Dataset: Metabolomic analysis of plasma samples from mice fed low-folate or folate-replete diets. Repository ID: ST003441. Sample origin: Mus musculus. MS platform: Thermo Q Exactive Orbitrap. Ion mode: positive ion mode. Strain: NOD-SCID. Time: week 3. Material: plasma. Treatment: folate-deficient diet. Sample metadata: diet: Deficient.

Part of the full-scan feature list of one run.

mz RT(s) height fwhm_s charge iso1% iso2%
254.939 649 2.0e5 41 - - -
807.571 649 1.4e5 25 - - -
212.087 650 5.7e5 65 - - -
873.628 650 1.9e5 19 - - -
316.894 650 1.5e5 25 - - -
744.539 650 1.3e5 8 - - -
256.928 651 4.8e5 19 - - -
324.129 651 2.3e5 9 - - -
785.586 653 2.2e5 84 - - -
414.884 653 2.1e5 20 - - -
460.824 653 1.6e5 11 - - -
873.328 653 1.4e5 7 - - -
498.809 653 9.4e4 8 - - -
416.860 654 4.9e5 11 - - -
438.842 654 4.0e5 11 - - -
223.075 654 3.6e5 12 - - -
396.860 654 1.5e5 14 - - -
126.074 654 1.1e5 8 - - -
476.826 654 9.9e4 7 - - -
105.954 654 8.8e4 13 - - -
336.894 655 6.2e5 15 - - -
790.619 655 1.3e5 8 - - -
578.774 655 1.2e5 9 - - -
176.962 656 8.5e5 28 - - -
212.012 656 1.8e5 7 - - -
236.928 656 1.2e5 9 - - -
358.876 657 4.1e5 19 - - -
278.909 657 3.4e5 25 - - -
212.175 657 1.7e5 9 - - -
203.053 657 1.5e5 7 - - -
469.105 657 1.5e5 8 - - -
822.279 657 1.3e5 9 - - -
418.842 659 1.4e5 15 - - -
735.828 660 1.0e5 8 - - -
776.707 661 1.6e5 7 - - -
436.866 661 1.4e5 15 - - -
781.808 661 1.2e5 8 - - -
403.083 662 1.2e5 6 - - -
369.351 662 1.0e5 8 - - -
310.113 664 7.8e5 9 - - -
316.127 664 5.7e5 9 - - -
380.857 664 4.2e5 34 - - -
735.205 664 1.6e5 11 - - -
233.149 664 1.5e5 11 - - -
734.569 666 2.2e5 19 - - -
199.180 666 9.3e4 7 - - -
755.688 667 3.6e5 17 - - -
776.539 667 2.5e5 9 - - -
163.133 668 9.8e4 12 - - -
218.150 669 3.7e5 19 - - -
348.140 669 2.1e5 11 - - -
776.623 669 1.7e5 7 - - -
812.669 669 1.6e5 9 - - -
205.086 669 1.2e5 8 - - -
142.948 670 5.3e5 73 - - -
755.604 670 4.8e5 9 - - -
353.134 670 2.6e5 14 - - -
262.907 670 2.2e5 44 - - -
710.922 670 2.1e5 8 - - -
217.129 670 1.9e5 6 - - -
320.181 670 1.9e5 8 - - -
233.161 670 1.7e5 18 - - -
441.145 670 1.3e5 8 - - -
300.891 673 2.2e5 40 - - -
331.147 673 2.2e5 11 - - -
755.838 673 1.5e5 7 - - -
128.071 673 1.2e5 13 - - -
291.155 674 1.2e6 12 1 16 -
520.253 674 2.4e5 8 - - -
273.144 674 2.1e5 7 - - -
207.124 674 1.4e5 18 - - -
277.139 674 1.4e5 5 - - -
317.179 676 2.7e5 11 - - -
755.769 676 2.5e5 18 - - -
111.055 678 1.4e5 9 - - -
441.110 679 1.9e5 8 - - -
790.620 679 1.9e5 8 - - -
280.935 679 1.3e5 30 - - -
205.118 680 8.5e5 9 - - -
164.930 680 2.1e5 68 - - -
291.130 681 1.2e6 9 - - -
734.568 681 2.0e5 38 - - -
873.574 681 1.8e5 12 - - -
703.573 682 5.8e5 115 - - -
234.145 682 3.5e5 26 - - -
873.632 682 2.7e5 8 - - -
806.570 683 2.4e5 14 - - -
142.086 683 1.3e5 13 - - -
405.161 685 6.9e5 11 - - -
716.959 685 2.9e5 9 - - -
87.399 685 1.1e5 53 - - -
291.119 686 8.1e5 9 - - -
732.611 686 2.1e5 5 - - -
157.080 687 1.8e5 70 - - -
807.568 687 1.2e5 14 - - -
204.148 688 1.8e5 12 - - -
111.055 688 1.4e5 9 - - -
334.124 689 2.1e5 8 - - -
776.678 689 1.9e5 8 - - -
283.019 691 2.4e5 11 - - -
163.133 691 1.2e5 11 - - -
242.642 693 6.2e5 14 2 23 -
704.576 693 2.7e5 109 - - -
465.051 693 2.3e5 11 - - -
241.155 693 1.4e5 113 - - -
434.105 694 3.8e5 11 - - -
191.139 694 3.1e5 23 - - -
452.081 694 2.4e5 9 - - -
471.059 694 2.3e5 11 - - -
638.182 694 1.7e5 6 - - -
298.052 695 4.6e5 11 - - -
248.076 695 1.9e5 8 - - -
755.635 696 2.5e5 9 - - -
392.055 699 4.5e5 11 - - -
290.146 700 2.9e5 12 - - -
515.249 700 2.6e5 10 - - -
298.137 701 3.7e5 10 - - -
487.243 702 2.7e5 12 - - -
175.119 702 1.7e5 14 - - -
113.071 702 9.2e4 14 - - -
157.170 704 3.2e5 53 - - -
808.582 704 1.7e5 61 - - -
433.203 705 2.2e5 10 - - -
163.133 705 1.2e5 47 - - -
104.107 705 8.7e4 10 - - -
203.007 706 1.5e5 36 - - -
125.107 706 8.9e4 12 - - -
205.155 707 4.1e5 30 - - -
217.106 707 2.9e5 11 - - -
144.066 707 1.2e5 118 - - -
132.102 707 1.1e5 7 - - -
123.964 707 1.1e5 26 - - -
262.140 708 7.5e5 13 - - -
194.988 710 2.5e5 9 - - -
133.097 710 1.8e5 8 - - -
405.199 711 2.7e5 17 - - -
145.986 711 1.3e5 89 - - -
220.925 712 2.3e5 58 - - -
138.055 712 2.2e5 40 - - -
164.067 712 9.1e4 14 - - -
524.371 714 9.4e4 23 - - -
290.087 715 1.7e5 63 - - -
254.993 715 8.5e4 7 - - -
809.586 717 1.5e5 10 - - -
276.975 717 8.4e4 6 - - -
812.670 718 1.4e5 27 - - -
175.119 718 1.1e5 18 - - -
201.984 719 4.1e5 12 - - -
128.954 719 2.9e5 36 - - -
235.080 719 2.8e5 38 - - -
806.568 720 1.4e5 57 - - -
129.102 723 1.1e6 17 - - -
307.585 723 3.0e5 13 - - -
84.081 723 2.4e5 20 - - -
298.187 723 1.7e5 15 - - -
635.140 724 5.3e5 11 1 21 -
310.588 724 2.3e5 13 - - -
375.224 724 1.5e5 10 - - -
657.122 724 1.4e5 8 - - -
111.055 724 1.3e5 33 - - -
618.163 724 1.1e5 6 - - -
641.148 725 3.9e5 11 - - -
188.116 725 2.7e5 7 - - -
308.585 725 2.0e5 10 - - -
131.090 725 1.6e5 18 - - -
236.073 725 1.5e5 39 - - -
391.960 725 1.2e5 20 - - -
423.182 726 8.6e4 13 - - -
250.051 727 9.0e5 35 - - -
113.071 727 1.2e5 16 - - -
171.138 727 1.1e5 12 - - -
261.121 727 9.5e4 24 - - -
97.991 727 9.2e4 10 - - -
388.189 730 1.9e5 11 - - -
785.649 730 1.3e5 18 - - -
175.144 731 9.2e5 8 - - -
556.137 731 2.8e5 12 - - -
142.086 732 1.4e5 44 - - -
164.067 732 1.0e5 8 - - -
375.053 733 1.3e5 6 - - -
164.921 735 4.0e5 15 - - -
278.572 735 2.4e5 13 - - -
87.399 735 1.0e5 57 - - -
354.026 736 1.6e5 5 - - -
158.913 736 1.0e5 15 - - -
172.153 736 9.3e4 13 - - -
142.939 737 7.0e5 15 - - -
262.888 737 4.9e5 14 - - -
762.591 737 2.4e5 120 - - -
198.944 737 1.7e5 13 - - -
278.862 737 1.4e5 14 - - -
150.121 737 1.4e5 117 - - -
177.039 737 1.2e5 6 - - -
199.169 737 9.6e4 12 - - -
270.156 738 3.4e5 33 - - -
212.081 738 1.9e5 26 - - -
370.097 738 1.8e5 7 - - -
254.939 738 1.2e5 9 - - -
814.628 739 1.6e5 44 - - -
290.072 740 2.8e5 13 - - -
369.351 740 1.4e5 43 - - -
755.879 740 9.6e4 8 - - -
176.962 742 5.2e5 12 - - -
276.196 742 4.2e5 239 - - -
248.021 742 3.3e5 7 - - -
133.028 742 3.1e5 8 - - -
220.916 742 2.5e5 13 - - -
252.977 742 1.8e5 9 - - -
367.971 742 1.1e5 6 - - -
257.932 742 1.1e5 7 - - -
814.686 743 4.0e5 78 - - -
137.983 743 3.4e5 12 - - -
811.665 743 2.3e5 94 - - -
212.175 743 2.3e5 14 - - -
212.109 743 1.8e5 97 - - -
465.925 743 1.2e5 8 - - -
470.881 744 9.9e4 9 - - -
139.003 745 2.0e5 9 - - -
240.142 745 1.0e5 19 - - -
193.034 746 4.9e5 8 - - -
175.024 746 2.9e5 8 - - -
147.029 746 2.1e5 8 - - -
212.081 746 2.1e5 16 - - -
812.669 746 1.8e5 22 - - -
111.008 746 1.2e5 5 - - -
212.112 746 1.1e5 22 - - -
813.682 747 7.0e5 91 - - -
212.106 747 4.9e5 52 - - -
813.619 747 2.9e5 123 - - -
798.689 747 2.7e5 8 - - -
129.018 747 2.4e5 9 - - -
312.971 747 2.3e5 8 - - -
212.177 747 2.2e5 19 - - -
212.015 747 2.1e5 22 - - -
353.997 747 1.9e5 6 - - -
290.269 747 1.9e5 235 - - -
193.134 747 1.8e5 203 - - -
815.690 747 1.8e5 32 - - -
123.964 747 1.1e5 68 - - -
354.026 747 9.6e4 21 - - -
213.094 749 3.2e5 43 - - -
776.648 749 1.8e5 11 - - -
787.664 749 1.4e5 41 - - -
256.030 750 5.2e5 14 1 16 -
297.056 750 3.7e5 13 - - -
230.990 750 3.4e5 8 - - -
735.569 750 1.5e5 6 - - -
429.012 750 1.3e5 5 - - -
423.182 750 1.1e5 37 - - -
97.991 750 9.7e4 7 - - -
177.102 751 8.3e5 31 - - -
274.041 751 2.0e5 12 - - -
256.042 751 1.9e5 6 - - -
407.030 751 1.8e5 8 - - -
128.107 751 1.7e5 18 - - -
357.249 751 1.6e5 20 - - -
179.128 751 1.2e5 16 - - -
347.093 752 1.1e5 6 - - -
334.965 752 1.1e5 8 - - -
236.998 753 5.6e5 27 - - -
402.226 753 4.3e5 15 - - -
213.121 753 2.1e5 15 - - -
192.136 753 1.5e5 13 - - -
278.012 753 1.2e5 31 - - -
199.169 753 8.7e4 91 - - -
221.149 754 3.1e5 15 - - -
205.155 754 1.9e5 13 - - -
404.175 754 1.6e5 25 - - -
252.972 754 9.1e4 9 - - -
344.184 756 3.6e5 14 - - -
190.098 756 2.5e5 45 - - -
673.229 756 2.2e5 79 - - -
70.065 757 4.9e5 20 - - -
154.044 757 1.1e5 72 - - -
912.087 757 9.8e4 7 - - -
155.079 758 3.1e5 19 - - -
80.049 758 9.7e4 12 - - -
218.150 759 2.6e5 19 - - -
388.189 759 2.5e5 32 - - -
177.061 759 1.6e5 15 - - -
125.090 759 1.4e5 95 - - -
212.081 759 1.3e5 36 - - -
126.066 759 9.4e4 12 - - -
683.177 760 1.7e5 15 - - -
173.071 760 1.3e5 38 - - -
149.060 760 1.1e5 126 - - -
190.050 760 8.7e4 8 - - -
138.074 762 2.1e5 20 - - -
207.124 762 1.2e5 102 - - -
165.088 763 6.3e5 44 - - -
118.079 763 1.2e5 40 - - -
206.140 763 1.0e5 43 - - -
156.138 765 9.1e4 55 - - -
192.131 767 1.1e5 307 - - -
188.139 770 4.0e5 18 - - -
384.220 770 8.8e4 21 - - -
258.980 771 8.5e4 8 - - -
144.102 772 2.9e5 17 - - -
302.182 772 2.3e5 17 - - -
372.216 773 4.4e5 16 - - -
84.081 773 1.8e5 23 - - -
119.090 773 8.9e4 26 - - -
755.631 775 1.5e5 22 - - -
74.096 775 1.1e5 44 - - -
189.149 775 9.0e4 291 - - -
125.107 776 1.0e5 68 - - -
173.137 776 9.0e4 52 - - -
157.080 777 1.2e5 43 - - -
164.067 777 1.0e5 76 - - -
190.050 778 8.8e4 40 - - -
173.117 779 9.1e4 41 - - -
142.948 781 2.1e5 44 - - -
212.176 781 1.1e5 34 - - -
164.930 782 1.7e5 42 - - -
391.960 782 1.2e5 43 - - -
142.086 783 1.1e5 31 - - -
236.073 784 1.5e5 54 - - -
405.199 785 1.8e5 36 - - -
123.055 785 1.4e5 130 - - -
128.954 787 5.9e5 42 - - -
160.108 787 1.4e5 14 - - -
396.915 788 1.4e5 47 - - -
235.080 789 2.4e5 51 - - -
193.095 789 9.6e4 29 - - -
250.051 790 7.6e5 31 - - -
274.932 790 8.8e4 22 - - -
220.925 791 1.8e5 45 - - -
304.899 791 1.1e5 36 - - -
261.121 793 8.9e4 39 - - -
382.876 795 1.0e5 31 - - -
141.051 795 8.5e4 27 - - -
144.927 798 1.6e5 40 - - -
714.558 801 9.5e4 5 - - -
308.091 804 2.7e5 13 - - -
250.038 805 9.0e4 15 - - -
209.075 807 1.7e5 20 - - -
130.081 807 1.6e5 5 - - -
714.472 807 9.4e4 10 - - -
246.181 808 4.5e5 19 1 14 -
420.331 810 9.2e4 19 - - -
338.171 810 8.8e4 19 - - -
147.067 811 1.9e5 5 - - -
147.105 811 1.8e5 25 - - -
130.048 811 1.7e5 5 - - -
289.053 811 1.1e5 24 - - -
225.090 811 9.3e4 30 - - -
130.081 812 4.2e5 6 - - -
147.160 812 2.7e5 10 - - -
130.125 812 2.6e5 16 - - -
351.045 812 1.1e5 22 - - -
360.196 812 1.0e5 26 - - -
359.164 813 7.3e5 22 1 14 -
293.218 813 4.3e5 20 1 21 -
251.135 813 1.3e5 26 - - -
147.122 813 1.2e5 25 - - -
461.293 813 1.1e5 13 - - -
185.069 814 3.6e5 23 - - -
413.164 814 2.3e5 19 - - -
191.103 814 1.7e5 17 - - -
435.146 814 1.2e5 18 - - -
80.049 814 9.2e4 77 - - -
527.252 816 2.4e5 18 - - -
315.187 817 5.4e5 19 1 21 19
154.124 817 3.5e5 19 - - -
315.200 817 2.0e5 18 - - -
199.091 817 2.0e5 23 - - -
337.182 817 1.3e5 14 - - -
273.068 817 1.2e5 22 - - -
483.275 817 1.2e5 17 - - -
505.257 817 1.2e5 18 - - -
375.137 817 1.1e5 19 - - -
154.130 817 1.0e5 22 - - -
367.178 817 9.7e4 14 - - -
90.095 818 3.8e5 18 - - -
207.051 818 3.1e5 24 - - -
101.107 818 2.8e5 16 - - -
112.076 818 2.2e5 20 - - -
130.080 818 1.6e5 19 - - -
477.270 818 1.4e5 18 - - -
130.091 819 4.5e5 22 - - -
177.109 819 4.4e5 18 - - -
359.204 819 3.0e5 23 - - -
337.169 819 2.9e5 23 - - -
131.083 819 2.5e5 20 - - -
136.100 819 2.4e5 20 - - -
499.252 819 1.2e5 16 - - -
353.147 819 9.1e4 24 - - -
331.165 820 2.0e5 22 - - -
311.035 820 1.3e5 26 - - -
226.086 820 1.3e5 35 - - -
369.056 820 1.1e5 22 - - -
174.124 820 9.6e4 18 - - -
469.015 820 9.0e4 29 - - -
347.074 820 8.5e4 25 - - -
130.082 822 3.6e5 14 - - -
130.093 822 3.5e5 14 - - -
102.091 823 1.8e5 25 - - -
130.048 823 1.8e5 14 - - -
130.105 823 1.4e5 8 - - -
366.214 823 1.4e5 29 - - -
